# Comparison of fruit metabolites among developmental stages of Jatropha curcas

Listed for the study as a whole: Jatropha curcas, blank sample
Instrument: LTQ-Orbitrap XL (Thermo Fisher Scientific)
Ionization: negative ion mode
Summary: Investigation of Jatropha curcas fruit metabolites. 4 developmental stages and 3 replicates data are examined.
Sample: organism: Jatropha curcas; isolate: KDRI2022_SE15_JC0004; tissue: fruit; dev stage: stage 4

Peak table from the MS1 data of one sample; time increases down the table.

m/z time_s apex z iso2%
160.956 50 2.4e6 - -
162.953 78 1.5e6 - -
160.956 197 2.1e6 - -
162.953 213 1.3e6 - -
220.959 218 4.6e6 - -
220.959 237 4.6e6 - -
160.956 268 2.0e6 - -
162.953 268 1.2e6 - -
158.978 278 1.9e6 - -
462.081 282 1.6e6 1 14
576.061 283 1.2e6 1 26
500.918 292 4.7e6 1 50
472.924 292 1.3e6 1 50
614.898 292 8.6e5 - -
503.917 292 8.3e5 1 13
587.904 292 7.7e5 - -
272.958 293 1.7e7 1 28
158.978 293 1.0e7 1 13
386.938 293 8.2e6 1 41
159.979 293 1.2e6 - -
586.904 293 1.2e6 - -
130.983 293 1.2e6 1 14
588.900 293 8.1e5 1 27
158.978 300 8.2e6 - -
462.081 301 1.7e6 1 15
332.942 303 7.8e5 1 80
160.956 308 1.6e6 1 60
348.101 310 7.1e6 1 4
697.210 310 1.1e6 1 6
875.324 310 1.0e6 1 11
264.967 310 7.9e5 1 55
218.962 312 6.0e6 1 63
394.107 312 1.7e6 - -
207.059 312 1.2e6 1 5
568.070 312 1.1e6 1 68
338.988 316 7.9e6 1 -
128.959 317 6.1e6 - -
376.944 317 1.3e6 - -
432.063 317 1.2e6 1 -
180.921 319 1.5e6 - -
264.882 323 3.2e6 - -
302.838 323 3.2e6 - -
386.799 323 2.0e6 - -
470.760 323 1.2e6 - -
316.844 323 1.2e6 - -
354.800 323 1.1e6 - -
128.959 324 2.0e7 - -
554.722 324 1.0e6 - -
638.683 324 8.9e5 - -
112.986 328 1.9e6 - -
280.908 328 1.7e6 - -
448.830 328 1.4e6 1 28
532.792 328 1.2e6 1 32
616.753 328 9.9e5 1 40
700.714 328 9.7e5 1 47
196.947 328 8.9e5 - -
784.675 328 8.0e5 1 57
380.843 330 8.3e6 1 25
464.804 330 5.8e6 1 33
548.765 330 4.1e6 1 37
632.727 330 3.1e6 1 45
716.688 330 2.5e6 1 61
800.649 330 1.9e6 1 66
364.869 330 1.9e6 1 18
884.611 330 1.4e6 1 71
968.572 330 9.7e5 1 77
128.959 331 2.5e7 1 7
296.882 331 1.0e7 1 21
212.921 331 9.3e6 1 13
565.047 331 1.1e6 - -
259.022 331 1.1e6 - -
722.654 335 1.1e6 - -
638.692 335 1.0e6 - -
806.615 335 8.2e5 1 54
264.892 336 6.8e6 - -
348.853 336 5.6e6 - -
432.814 336 3.9e6 1 24
400.824 336 2.4e6 - -
142.975 336 2.2e6 - -
316.863 336 2.2e6 - -
516.775 336 2.0e6 - -
484.785 336 1.8e6 - -
600.737 336 1.1e6 - -
350.851 336 1.1e6 - -
266.890 336 9.1e5 - -
554.731 336 7.8e5 - -
118.931 338 1.7e6 - -
286.853 340 2.9e6 - -
202.892 340 2.3e6 - -
370.814 340 2.2e6 - -
454.775 340 1.5e6 - -
288.850 340 1.1e6 - -
372.812 340 9.5e5 - -
538.736 340 9.4e5 - -
462.788 340 8.8e5 - -
456.773 340 8.8e5 - -
172.949 342 4.3e6 - -
256.910 342 2.2e6 - -
340.872 342 2.1e6 - -
120.928 342 1.6e6 - -
